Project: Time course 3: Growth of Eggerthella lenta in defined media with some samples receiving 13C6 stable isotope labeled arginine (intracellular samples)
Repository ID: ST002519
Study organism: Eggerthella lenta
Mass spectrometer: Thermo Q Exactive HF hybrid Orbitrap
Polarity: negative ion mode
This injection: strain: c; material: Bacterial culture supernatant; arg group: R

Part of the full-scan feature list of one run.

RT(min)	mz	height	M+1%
5.09	212.1341	2.1e4	-
5.09	194.1034	1.7e4	-
5.09	214.8682	1.4e4	-
5.09	255.8956	1.4e4	-
5.11	187.9067	2.3e4	-
5.11	100.9045	1.2e4	-
5.12	153.9000	7.0e4	-
5.12	297.8275	1.5e4	-
5.12	554.7542	1.2e4	-
5.13	123.9020	4.2e4	-
5.13	187.8158	2.3e4	-
5.13	357.8265	1.8e4	-
5.13	189.8121	1.5e4	-
5.13	187.8710	1.4e4	-
5.13	100.9051	1.3e4	-
5.13	231.8712	1.1e4	-
5.14	199.8869	8.8e4	-
5.14	144.9235	5.3e4	-
5.14	326.8303	3.2e4	-
5.14	187.8132	3.0e4	-
5.14	334.8640	1.9e4	-
5.14	189.8095	1.8e4	-
5.14	271.9215	1.5e4	-
5.14	236.1142	1.2e4	-
5.17	343.8205	1.9e4	-
5.17	236.9009	1.8e4	-
5.17	215.0745	1.4e4	-
5.17	199.0284	1.3e4	-
5.17	407.8269	1.1e4	-
5.17	128.0377	1.1e4	-
5.18	173.1045	4.8e4	-
5.18	388.8419	3.4e4	-
5.18	141.0306	3.0e4	-
5.18	187.9095	2.8e4	-
5.18	212.1311	2.3e4	-
5.18	214.9371	2.2e4	-
5.18	189.9048	1.9e4	-
5.19	124.9840	6.6e4	-
5.19	87.0088	6.4e4	-
5.19	486.7667	2.1e4	-
5.19	387.8429	1.8e4	-
5.19	241.1196	1.3e4	-
5.19	128.0617	1.1e4	-
5.20	113.0088	1.9e4	-
5.22	112.9880	2.3e4	-
5.22	146.9070	1.9e4	-
5.23	90.9882	5.9e4	-
5.24	192.9109	2.7e4	-
5.24	187.8511	1.6e4	-
5.24	190.9180	1.4e4	-
5.25	130.0510	1.4e5	-
5.25	186.8642	2.7e4	-
5.25	179.9028	1.4e4	-
5.25	214.0809	1.3e4	-
5.27	111.0200	1.3e5	-
5.27	212.0634	1.3e4	-
5.27	112.0517	1.2e4	-
5.28	140.9861	5.1e4	-
5.28	189.8117	1.7e4	-
5.28	136.8946	1.4e4	-
5.28	233.9362	1.2e4	-
5.30	113.0085	2.2e4	-
5.30	195.8946	2.0e4	-
5.30	187.8164	2.0e4	-
5.30	128.0619	1.2e4	-
5.33	155.8971	2.2e4	-
5.33	277.8769	1.2e4	-
5.34	124.9840	9.9e4	-
5.34	170.9969	5.1e4	-
5.34	187.8575	4.5e4	-
5.34	189.8544	2.0e4	-
5.34	162.9399	1.6e4	-
5.38	140.9861	5.8e4	-
5.38	385.8452	2.2e4	-
5.38	164.0354	1.2e4	-
5.39	185.9495	1.4e4	-
5.39	281.9503	1.3e4	-
5.40	358.8465	1.3e4	-
5.43	404.8468	1.5e4	-
5.43	100.9050	1.3e4	-
5.44	61.9972	5.0e4	-
5.44	203.1038	3.5e4	-
5.44	187.9076	2.9e4	-
5.44	378.8106	2.2e4	-
5.44	212.0865	1.4e4	-
5.44	146.9985	1.3e4	-
5.44	190.9387	1.3e4	-
5.44	175.9208	1.2e4	-
5.44	163.8974	1.2e4	-
5.45	146.9717	2.0e4	-
5.45	143.0543	1.5e4	-
5.47	102.0197	1.1e5	-
5.47	61.9976	4.3e4	-
5.47	146.0281	1.9e4	-
5.48	117.0212	1.3e4	-
5.48	146.9414	1.3e4	-
5.49	114.0561	2.2e4	-
5.50	151.0262	1.2e5	-
5.50	91.0194	6.0e4	-
5.52	140.9861	5.7e4	-
5.52	248.0802	2.4e4	48
5.52	497.1681	1.8e4	-
5.52	190.9182	1.2e4	-
5.53	116.0717	9.9e4	-
5.54	187.8127	2.8e4	-
5.54	190.8792	2.0e4	-
5.54	214.8213	1.4e4	-
5.54	212.0865	1.2e4	-
5.56	130.0510	1.4e5	-
5.56	118.0510	1.3e5	-
5.56	90.9882	6.2e4	-
5.56	112.9642	2.3e4	-
5.56	187.8517	1.4e4	-
5.56	128.0092	1.3e4	-
5.57	175.9813	6.6e4	-
5.57	114.0197	1.2e4	-
5.61	364.8728	1.8e4	-
5.62	90.9873	4.8e4	-
5.63	89.0245	1.6e5	-
5.63	146.9414	1.2e4	-
5.64	140.9861	6.0e4	-
5.64	212.0175	2.3e4	-
5.66	90.9882	5.5e4	-
5.70	130.0510	1.3e5	-
5.70	167.8890	1.8e4	-
5.70	189.8660	1.5e4	-
5.71	277.1672	2.2e4	-
5.71	189.9071	1.6e4	-
5.71	254.1109	1.3e4	-
5.73	134.8943	1.1e4	-
5.76	283.0971	2.5e4	-
5.76	112.9877	2.0e4	-
5.76	288.0889	1.7e4	-
5.77	118.0510	1.4e5	-
5.77	366.0316	2.3e4	-
5.77	305.0791	1.9e4	-
5.77	134.8941	1.4e4	-
5.79	89.0245	1.6e5	5
5.79	140.9861	6.5e4	-
5.79	101.9809	2.6e4	-
5.80	90.9873	5.5e4	-
5.80	84.0091	4.0e4	-
5.80	189.0882	1.2e4	-
5.81	130.0510	1.3e5	-
5.82	102.0197	1.1e5	-
5.82	91.0004	2.1e4	-
5.82	187.8510	1.4e4	-
5.82	117.0212	1.1e4	-
5.83	100.9049	1.2e4	-
5.85	273.1281	4.6e4	15
5.85	146.9704	1.7e4	-
5.86	94.9809	1.6e5	-
5.86	119.0170	1.9e4	-
5.86	146.9999	1.3e4	-
5.86	134.8943	1.2e4	-
5.87	240.9111	7.0e4	-
5.87	187.9103	2.5e4	-
5.87	212.1340	2.0e4	-
5.87	113.0085	2.0e4	-
5.87	179.9585	2.0e4	-
5.87	190.9788	1.6e4	-
5.87	554.7541	1.3e4	-
5.89	233.1045	2.5e4	-
5.89	112.9896	1.5e4	-
5.90	112.9636	2.4e4	-
5.90	200.0234	1.3e4	-
5.91	146.9058	1.2e4	-
5.94	146.9723	1.6e4	-
5.95	116.9286	1.7e5	-
5.95	212.0207	2.0e4	-
5.96	187.8512	1.4e4	-
5.96	189.8656	1.4e4	-
6.01	140.9861	6.7e4	-
6.01	146.9327	1.9e4	-
6.01	187.8536	1.7e4	-
6.01	213.8794	1.1e4	-
6.03	129.9758	7.5e4	-
6.03	90.9881	5.6e4	-
6.03	264.9475	2.6e4	-
6.03	160.8387	1.5e4	-
6.03	74.0248	1.2e4	-
6.04	134.8943	1.2e4	-
6.08	146.9696	1.7e4	-
6.08	162.8788	1.7e4	-
6.08	189.9081	1.7e4	-
6.08	187.8704	1.6e4	-
6.08	190.9789	1.4e4	-
6.08	146.9999	1.3e4	-
6.10	140.9861	6.6e4	-
6.10	160.8783	1.9e4	-
6.10	130.8751	1.2e4	-
6.12	227.1039	1.6e4	-
6.13	255.8223	3.5e4	-
6.13	187.8510	2.1e4	-
6.13	189.8097	2.0e4	-
6.14	187.8129	3.2e4	-
6.14	187.8710	1.7e4	-
6.14	187.8533	1.3e4	-
6.14	214.8221	1.1e4	-
6.15	170.9969	1.3e5	-
6.15	273.8914	1.5e4	-
6.16	190.9760	1.6e4	-
6.18	140.9861	6.4e4	-
6.18	100.9051	1.2e4	-
6.19	105.9895	1.5e5	-
6.19	89.0245	1.5e5	-
6.19	129.9758	8.3e4	-
6.19	148.9702	1.5e4	-
6.20	184.0324	1.4e5	-
6.20	165.0225	1.0e5	-
6.20	279.0576	9.4e4	-
6.20	306.0766	7.1e4	-
6.20	157.0134	6.4e4	-
6.20	252.0386	5.7e4	-
6.20	254.0357	3.7e4	-
6.20	148.0438	3.2e4	-
6.20	80.9749	2.7e4	-
6.20	173.0043	2.6e4	-
6.20	97.9651	2.5e4	-
6.20	129.9944	2.2e4	-
6.24	212.1329	1.9e4	-
6.27	376.8127	5.0e4	-
6.27	190.8823	1.3e4	-
6.29	91.0204	4.4e4	-
6.29	147.0001	1.2e4	-
6.30	61.9795	4.7e4	-
6.30	187.8150	4.0e4	-
6.32	258.9160	9.7e4	-
6.32	168.8870	9.5e4	-
6.32	340.8360	5.1e4	-
6.32	186.8977	3.4e4	-
6.32	196.8944	2.0e4	-
6.32	214.8215	1.3e4	-
6.32	130.9574	1.2e4	-
6.33	241.8991	1.2e5	-
6.33	90.9871	4.3e4	-
6.33	472.8342	1.9e4	-
6.33	124.9550	1.3e4	-
6.34	326.9036	4.6e4	-
6.34	170.8841	3.1e4	-
6.34	187.8512	2.5e4	-
6.34	250.8844	1.3e4	-
6.34	159.8787	1.2e4	-
6.38	105.9895	1.2e5	-
6.38	187.0978	1.2e4	-
6.39	61.9795	4.7e4	-
6.41	316.8747	2.4e4	-
6.43	91.0203	4.7e4	-
6.43	61.9976	4.4e4	-
6.43	162.8787	2.9e4	-
6.43	122.9755	2.3e4	-
6.43	189.9080	2.2e4	-
6.43	212.1333	1.6e4	-
6.43	343.8936	1.3e4	-
6.43	164.9570	1.3e4	-
6.43	384.8621	1.2e4	-
6.44	182.8966	6.7e4	-
6.44	248.8873	3.3e4	-
6.44	122.8940	3.0e4	-
6.44	121.9441	2.8e4	-
6.44	330.8073	2.5e4	-
6.44	104.9539	1.8e4	-
6.44	462.8056	1.5e4	-
6.45	212.8848	6.1e4	-
6.45	394.8910	1.7e4	-
6.45	132.8966	1.4e4	-
6.47	172.9579	2.5e4	-
6.47	91.0075	2.4e4	-
6.48	335.8913	6.8e4	-
6.48	408.8235	5.9e4	-
6.48	102.9569	4.8e4	-
6.48	91.0001	1.9e4	-
6.48	100.9052	1.4e4	-
6.49	398.7947	3.3e4	-
6.50	133.0667	3.2e4	-
6.50	385.8738	2.5e4	-
6.50	331.9328	1.9e4	-
6.50	117.0212	1.3e4	-
6.51	130.0510	1.2e5	-
6.51	386.8416	1.1e5	-
6.51	187.9071	4.7e4	-
6.51	91.0069	2.4e4	-
6.51	212.1300	2.0e4	-
6.51	168.9810	2.0e4	-
6.51	132.8954	1.5e4	-
6.51	134.8934	1.5e4	-
6.51	189.8641	1.3e4	-
6.51	124.8856	1.3e4	-
6.51	326.8622	1.2e4	-
6.51	289.8855	1.2e4	-
6.53	138.9069	3.4e4	-
6.53	174.9562	2.8e4	-
6.53	245.8949	2.0e4	-
6.53	208.9347	1.7e4	-
6.53	170.8333	1.6e4	-
6.53	272.8831	1.5e4	-
6.53	156.0303	1.4e4	-
6.53	230.8822	1.3e4	-
6.54	180.9731	2.0e4	-
6.54	240.8555	1.9e4	-
6.54	142.9818	1.8e4	-
6.54	194.9058	1.4e4	-
6.54	403.8788	1.4e4	-
6.54	85.0044	1.3e4	-
6.54	113.0087	1.3e4	-
6.55	136.9098	9.9e4	-
6.55	243.8993	4.7e4	-
6.55	321.9038	3.2e4	-
6.55	275.8799	2.8e4	-
6.55	327.8593	2.1e4	-
6.55	223.9085	1.8e4	-
6.55	130.8751	1.4e4	-
6.56	126.8810	1.7e5	-
6.56	128.8781	1.0e5	-
6.56	325.8624	6.2e4	-
6.56	138.8602	4.5e4	-
6.56	145.8622	3.9e4	-
6.56	189.8095	3.4e4	-
6.56	92.9200	2.6e4	-
6.56	279.8577	2.4e4	-
6.56	178.9043	1.8e4	-
6.58	119.9470	1.0e5	-
6.58	154.9283	4.2e4	-
6.58	177.8449	4.1e4	-
6.58	146.0459	3.7e4	-
6.58	164.7974	3.5e4	-
6.59	159.8452	1.0e5	-
6.59	223.9001	5.8e4	-
6.59	108.9019	5.2e4	-
6.59	116.0254	3.5e4	-
6.59	114.9341	2.9e4	-
6.60	118.0510	1.4e5	-
6.60	132.9463	9.0e4	-
6.60	134.9434	3.6e4	-
6.60	316.8330	3.4e4	-
6.60	164.8743	3.4e4	-
6.61	199.8139	1.7e5	-
6.61	301.8632	1.6e5	-
6.61	63.9560	1.5e5	-
6.61	64.4553	1.4e5	-
6.61	63.9571	1.2e5	-
6.61	64.4563	1.1e5	-
6.61	70.9461	8.5e4	-
6.61	220.8534	8.4e4	-
6.61	222.8503	8.4e4	-
6.61	287.8112	8.1e4	-
6.61	197.7909	8.0e4	-
6.61	184.8765	6.8e4	-
6.61	195.7943	6.7e4	-
6.61	72.9432	6.3e4	-
6.61	201.8537	6.1e4	-
6.61	191.8166	5.5e4	-
6.61	142.9728	5.5e4	-
6.61	254.8267	5.2e4	-
6.61	217.8500	4.5e4	-
6.61	220.8452	4.4e4	-
6.61	319.8275	4.1e4	-
6.61	166.8660	3.9e4	-
6.61	262.8922	3.7e4	-
6.61	262.8130	2.9e4	-
6.63	199.7927	1.3e5	-
6.63	82.9720	7.5e4	-
6.63	223.8396	7.4e4	-
6.63	140.9758	5.1e4	-
6.63	64.9546	5.0e4	-
6.63	265.8864	4.6e4	-
6.63	83.9865	2.8e4	-
6.64	234.8509	1.2e5	-
6.64	177.8368	9.5e4	-
6.64	158.8628	7.7e4	-
6.64	195.0419	5.4e4	-
6.64	197.0269	5.2e4	-
6.64	196.5848	3.9e4	-
6.64	64.9555	3.4e4	-
6.65	178.8338	1.2e5	-
6.65	255.7452	1.1e5	-
6.65	198.5937	6.5e4	-
6.65	121.0295	4.1e4	-
6.65	118.8996	3.1e4	-
6.65	193.0701	2.5e4	-
6.66	199.7498	1.3e5	-
6.66	170.8481	1.2e5	-
6.66	96.9222	8.3e4	-
6.66	183.8345	7.1e4	-
6.66	140.8785	6.9e4	-
6.66	129.0194	4.4e4	-
6.67	142.0510	1.7e5	-
6.67	166.8361	1.7e5	-
6.67	211.8309	1.7e5	-
6.67	130.0509	1.7e5	-
6.67	102.0197	1.5e5	-
6.67	111.0200	1.4e5	-
6.67	221.9028	1.1e5	-
6.67	206.8400	8.9e4	-
6.67	168.8321	8.7e4	-
6.67	199.8225	6.2e4	-
6.67	154.9283	6.1e4	-
6.67	129.8673	4.7e4	-
6.67	102.9488	4.5e4	-
6.67	104.0353	4.0e4	-
